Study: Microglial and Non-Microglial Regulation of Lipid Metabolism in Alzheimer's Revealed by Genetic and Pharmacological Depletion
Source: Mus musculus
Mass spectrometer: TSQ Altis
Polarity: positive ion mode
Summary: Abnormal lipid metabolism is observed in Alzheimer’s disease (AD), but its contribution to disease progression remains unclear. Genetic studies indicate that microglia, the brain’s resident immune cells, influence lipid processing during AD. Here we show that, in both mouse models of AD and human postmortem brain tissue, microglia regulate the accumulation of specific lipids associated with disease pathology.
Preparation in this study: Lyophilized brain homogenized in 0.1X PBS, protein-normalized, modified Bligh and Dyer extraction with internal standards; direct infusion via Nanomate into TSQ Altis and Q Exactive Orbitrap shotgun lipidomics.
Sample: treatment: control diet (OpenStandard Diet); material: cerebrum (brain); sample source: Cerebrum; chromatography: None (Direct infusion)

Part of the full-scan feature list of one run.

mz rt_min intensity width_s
583.7 0.07 4.2e5 15
900.7 0.08 1.0e6 4
901.7 0.08 9.8e5 4
909.7 0.08 9.7e5 6
905.7 0.08 7.0e5 7
929.8 0.08 6.9e5 4
940.9 0.08 5.6e5 6
966.7 0.08 3.7e5 5
959.6 0.08 3.7e5 6
997.4 0.08 3.0e5 7
935.4 0.08 2.8e5 4
994.8 0.08 2.8e5 5
979.7 0.08 2.6e5 5
978.9 0.08 2.6e5 14
516.4 0.10 8.6e5 9
500.4 0.10 4.0e5 8
748.9 0.15 2.9e5 9
557.0 0.18 3.2e5 23
711.5 0.20 8.5e5 6
878.7 0.20 8.1e5 10
563.0 0.20 3.5e5 12
871.4 0.20 2.8e5 8
932.4 0.20 2.4e5 13
931.0 0.20 2.0e5 6
979.5 0.20 1.8e5 7
607.7 0.22 3.2e5 8
551.7 0.22 3.0e5 12
666.6 0.22 2.7e5 9
970.1 0.22 2.7e5 12
964.3 0.22 2.2e5 8
947.8 0.23 4.2e5 9
974.9 0.25 3.7e5 13
911.4 0.25 2.6e5 14
636.0 0.25 2.4e5 10
946.3 0.25 2.1e5 10
949.3 0.25 2.0e5 7
651.1 0.27 2.4e5 8
981.2 0.27 2.0e5 9
715.3 0.28 6.1e5 5
641.1 0.28 3.6e5 20
579.1 0.28 3.2e5 10
930.7 0.28 3.0e5 298
907.1 0.28 2.6e5 7
902.0 0.28 2.6e5 8
968.6 0.28 2.4e5 14
988.2 0.28 2.1e5 11
541.6 0.28 2.0e5 11
516.3 0.30 8.7e5 53
972.0 0.30 4.7e5 6
909.1 0.30 2.1e5 8
665.9 0.30 2.0e5 20
946.8 0.32 4.0e5 12
637.5 0.32 3.0e5 45
709.4 0.33 6.3e5 10
935.4 0.33 2.6e5 13
942.6 0.33 2.5e5 7
993.1 0.33 1.9e5 17
627.1 0.35 6.5e5 6
982.8 0.35 2.7e5 14
927.1 0.35 2.3e5 7
999.2 0.35 1.9e5 11
978.5 0.35 1.8e5 7
515.1 0.37 3.2e5 8
607.0 0.37 2.4e5 17
973.3 0.37 2.1e5 4
920.3 0.37 2.0e5 13
951.1 0.37 1.8e5 14
959.4 0.38 2.8e5 15
968.9 0.38 2.0e5 12
749.6 0.40 7.2e5 37
979.7 0.40 3.6e5 31
873.0 0.40 1.9e5 15
899.7 0.42 9.5e5 8
625.1 0.42 4.2e5 13
558.0 0.42 3.0e5 19
666.4 0.42 2.3e5 25
638.1 0.42 2.3e5 14
954.4 0.42 2.1e5 7
922.8 0.43 6.5e5 6
921.7 0.43 4.7e5 33
567.3 0.43 3.7e5 12
569.0 0.43 3.5e5 9
985.5 0.43 2.5e5 18
904.2 0.43 2.1e5 7
996.3 0.43 2.0e5 8
995.3 0.43 1.9e5 13
918.3 0.43 1.7e5 22
970.7 0.45 3.5e5 297
713.6 0.47 8.0e5 12
933.6 0.47 3.6e5 284
957.4 0.47 3.2e5 24
924.4 0.48 2.9e5 24
650.7 0.48 2.4e5 10
936.3 0.48 2.1e5 9
540.0 0.48 1.9e5 10
543.4 0.50 8.1e5 5
917.7 0.50 5.7e5 15
938.7 0.50 2.6e5 26
983.3 0.50 2.3e5 21
966.3 0.50 2.0e5 16
642.0 0.50 2.0e5 6
912.8 0.52 8.1e5 11
622.5 0.52 2.7e5 35
991.2 0.52 2.3e5 26
638.6 0.52 2.2e5 279
987.1 0.52 2.0e5 33
803.7 0.53 2.2e6 19
583.3 0.53 6.9e5 38
997.7 0.53 2.9e5 28
634.7 0.53 2.6e5 9
949.1 0.53 2.6e5 19
599.3 0.55 5.7e5 12
970.0 0.55 3.3e5 278
623.6 0.55 2.7e5 6
580.6 0.55 2.5e5 18
538.8 0.55 2.4e5 20
523.3 0.57 5.8e5 44
956.7 0.57 2.9e5 37
522.4 0.57 2.7e5 47
978.6 0.57 2.2e5 9
749.2 0.58 5.4e5 19
974.4 0.58 3.0e5 19
958.4 0.58 2.4e5 22
961.3 0.58 2.2e5 11
953.1 0.58 2.1e5 20
886.1 0.60 3.2e5 11
908.2 0.60 2.6e5 21
965.7 0.60 2.5e5 33
991.8 0.60 2.5e5 37
583.7 0.60 2.3e5 5
962.9 0.60 2.0e5 281
636.7 0.60 1.8e5 12
561.0 0.62 8.1e5 12
936.8 0.62 4.2e5 27
937.5 0.62 4.0e5 283
904.7 0.62 3.4e5 274
929.5 0.62 3.4e5 10
920.6 0.62 3.0e5 290
566.8 0.62 2.7e5 6
712.0 0.62 2.5e5 23
609.0 0.62 2.4e5 24
652.2 0.62 1.9e5 8
922.3 0.63 2.8e5 32
951.7 0.63 2.7e5 298
640.0 0.63 2.4e5 9
524.6 0.63 2.2e5 9
949.6 0.63 2.2e5 12
960.3 0.63 2.0e5 14
515.3 0.65 8.8e5 4
877.4 0.65 4.1e5 13
977.8 0.65 3.8e5 7
625.8 0.65 3.3e5 7
967.4 0.65 2.8e5 27
597.0 0.67 7.1e5 15
703.5 0.67 4.4e5 272
954.8 0.67 4.3e5 9
954.0 0.67 3.8e5 9
925.9 0.67 2.9e5 24
611.7 0.67 2.8e5 19
989.2 0.67 2.8e5 271
969.3 0.67 2.5e5 287
559.9 0.67 2.5e5 6
557.0 0.67 2.4e5 11
828.7 0.68 1.1e6 7
983.6 0.68 3.5e5 14
539.4 0.68 3.0e5 48
862.8 0.68 2.8e5 15
982.9 0.68 2.6e5 28
932.8 0.68 2.3e5 25
607.9 0.68 1.9e5 270
930.4 0.70 3.0e5 14
899.3 0.70 2.9e5 8
639.1 0.70 2.3e5 9
847.6 0.72 9.4e5 19
528.3 0.72 3.3e5 21
667.6 0.72 3.0e5 20
906.1 0.72 2.2e5 11
951.2 0.72 2.1e5 22
992.1 0.72 2.0e5 26
997.8 0.73 8.3e5 5
943.6 0.73 3.7e5 30
565.5 0.73 3.4e5 11
507.0 0.73 3.3e5 7
648.2 0.73 3.0e5 12
924.8 0.73 3.0e5 29
957.9 0.73 2.7e5 304
875.1 0.73 2.3e5 16
666.5 0.73 2.2e5 287
930.9 0.75 5.1e5 7
677.7 0.75 3.6e5 7
570.5 0.75 3.1e5 26
967.8 0.75 2.8e5 261
592.7 0.75 2.2e5 15
669.0 0.77 5.8e5 8
551.4 0.77 5.5e5 42
583.6 0.77 5.2e5 8
664.6 0.77 4.2e5 28
928.7 0.77 2.9e5 279
934.1 0.77 2.8e5 13
953.7 0.77 2.8e5 36
554.6 0.77 2.7e5 7
675.2 0.78 5.6e5 9
587.2 0.78 3.9e5 10
561.5 0.78 3.8e5 21
619.2 0.78 3.4e5 14
560.4 0.78 2.9e5 20
944.7 0.78 2.8e5 277
974.4 0.78 2.4e5 14
980.8 0.78 2.3e5 268
564.0 0.78 2.0e5 12
901.7 0.80 8.1e5 16
593.7 0.80 2.8e5 11
924.3 0.80 2.7e5 9
937.9 0.80 2.6e5 6
990.0 0.80 2.6e5 14
613.8 0.80 2.5e5 10
526.5 0.80 2.5e5 6
567.5 0.82 4.0e5 30
596.6 0.82 3.0e5 5
992.7 0.82 2.8e5 29
666.0 0.82 2.5e5 11
995.8 0.82 2.5e5 293
994.9 0.82 2.3e5 45
993.2 0.82 2.1e5 15
964.2 0.82 2.0e5 22
986.3 0.82 2.0e5 16
537.3 0.83 5.6e5 34
581.3 0.83 3.8e5 15
656.6 0.83 2.9e5 285
640.8 0.83 2.9e5 11
563.5 0.83 2.7e5 10
999.5 0.83 2.6e5 275
910.4 0.83 2.6e5 8
960.8 0.83 2.5e5 275
968.6 0.83 2.3e5 284
929.2 0.83 2.3e5 6
536.4 0.83 2.3e5 31
912.8 0.85 5.2e5 261
662.6 0.85 3.9e5 260
971.7 0.85 3.3e5 38
932.5 0.85 3.1e5 27
935.6 0.85 2.7e5 263
585.7 0.85 2.5e5 6
950.0 0.85 2.4e5 261
636.8 0.85 2.0e5 13
691.0 0.85 2.0e5 13
891.0 0.87 3.6e5 8
611.7 0.87 3.5e5 254
945.1 0.87 3.1e5 8
977.0 0.87 2.4e5 279
975.3 0.87 2.3e5 271
886.8 0.89 4.4e5 298
552.9 0.89 4.0e5 8
529.0 0.89 3.8e5 10
667.3 0.89 2.9e5 257
720.5 0.89 2.9e5 284
938.2 0.89 2.4e5 259
976.7 0.89 2.0e5 261
655.5 0.90 4.9e5 257
875.7 0.90 3.2e5 267
924.6 0.90 3.0e5 251
635.6 0.90 3.0e5 269
935.2 0.90 3.0e5 253
625.8 0.90 2.7e5 252
564.5 0.90 2.0e5 34
674.5 0.92 5.4e5 24
955.9 0.92 2.8e5 16
554.9 0.92 2.7e5 6
902.5 0.92 2.6e5 261
971.1 0.92 2.5e5 7
946.5 0.94 4.4e5 258
595.3 0.94 4.0e5 18
860.7 0.94 3.9e5 293
566.3 0.94 3.4e5 8
543.6 0.94 2.8e5 5
959.0 0.94 2.6e5 262
922.0 0.94 2.6e5 252
960.4 0.94 2.4e5 263
622.6 0.94 2.4e5 264
906.1 0.94 2.3e5 246
954.3 0.94 2.1e5 260
568.6 0.94 2.0e5 11
711.5 0.95 8.5e5 7
713.7 0.95 5.5e5 255
994.6 0.95 4.2e5 246
993.7 0.95 4.1e5 6
749.1 0.95 4.1e5 245
903.7 0.95 3.8e5 266
943.9 0.95 3.7e5 268
712.8 0.95 2.8e5 249
926.7 0.95 2.7e5 292
581.7 0.95 2.7e5 7
966.5 0.95 2.6e5 12
908.2 0.95 2.6e5 253
612.5 0.95 2.6e5 246
650.0 0.95 2.4e5 247
639.7 0.95 2.3e5 247
997.3 0.95 2.3e5 254
665.1 0.95 2.2e5 267
965.4 0.95 2.1e5 271
870.8 0.97 9.6e5 4
905.7 0.97 4.0e5 304
859.4 0.97 3.7e5 247
619.5 0.97 2.9e5 257
943.5 0.97 2.7e5 249
959.5 0.97 2.4e5 253
978.9 0.97 2.3e5 246
927.3 0.97 2.2e5 248
610.6 0.97 2.2e5 245
648.0 0.97 2.0e5 253
988.8 0.99 5.7e5 249
987.8 0.99 3.6e5 260
677.0 0.99 3.6e5 245
888.6 0.99 3.4e5 247
948.8 0.99 3.3e5 251
981.4 0.99 3.0e5 255
537.8 0.99 2.9e5 5
938.8 0.99 2.7e5 260
990.5 0.99 2.6e5 252
957.2 0.99 2.6e5 259
876.9 0.99 2.4e5 246
979.7 0.99 2.3e5 265
607.0 0.99 2.2e5 250
980.3 1.00 2.9e5 277
947.0 1.00 2.5e5 259
925.1 1.00 2.0e5 254
722.0 5.02 3.4e5 245
950.6 5.02 2.9e5 265
965.9 5.02 2.7e5 263
949.4 5.02 2.7e5 259
894.2 5.04 1.9e5 10
748.6 5.05 4.6e5 258
982.6 5.08 2.9e5 274
939.5 5.09 2.2e5 7
973.3 5.09 1.8e5 258
619.0 5.09 1.8e5 6
955.5 5.09 1.7e5 249
901.8 5.10 2.7e5 12
943.2 5.10 2.1e5 6
956.1 5.10 2.1e5 6
639.0 5.10 1.8e5 6
936.4 5.10 1.7e5 6
971.7 5.12 2.4e5 262
891.7 5.13 1.0e6 4
970.3 5.13 1.9e5 255
605.2 5.14 2.6e5 6
923.0 5.14 2.2e5 56
953.6 5.14 2.1e5 9
933.3 5.14 2.0e5 10
909.2 5.14 1.8e5 10
903.3 5.16 2.0e5 5
991.5 5.16 1.7e5 256
750.3 5.17 4.1e5 9
972.6 5.17 2.3e5 7
988.1 5.17 2.3e5 7
978.5 5.17 1.9e5 30
879.8 5.18 7.7e5 3
912.2 5.18 2.6e5 256
878.9 5.18 2.6e5 7
669.0 5.18 2.5e5 4
925.6 5.18 2.3e5 15
826.2 5.18 1.8e5 8
916.6 5.20 2.3e5 10
890.3 5.20 1.7e5 12
893.8 5.21 1.2e6 3
897.7 5.21 3.3e5 19
859.8 5.21 2.7e5 3
617.0 5.21 2.6e5 12
749.3 5.22 5.7e5 18
891.8 5.22 4.2e5 14
881.3 5.22 2.6e5 8
920.1 5.22 2.3e5 34
983.7 5.22 2.1e5 28
953.9 5.22 2.1e5 14
904.9 5.22 2.0e5 8
641.8 5.22 1.9e5 12
952.3 5.22 1.8e5 11
940.6 5.24 3.4e5 4
619.6 5.24 2.6e5 14
887.3 5.24 2.4e5 7
973.6 5.24 2.3e5 34
907.4 5.24 2.1e5 16
951.0 5.24 1.8e5 22
749.7 5.25 7.9e5 5
686.2 5.25 2.1e5 7
946.0 5.25 1.8e5 7
748.3 5.26 5.4e5 16
672.8 5.26 4.5e5 12
936.5 5.26 2.1e5 17
939.0 5.26 2.0e5 11
996.2 5.26 1.9e5 14
967.3 5.26 1.8e5 14
976.9 5.26 1.8e5 10
732.8 5.28 3.4e5 7
639.3 5.28 2.4e5 38
685.0 5.28 2.3e5 8
677.7 5.28 2.2e5 12
928.1 5.28 2.0e5 11
674.8 5.29 2.3e5 8
635.3 5.29 2.0e5 13
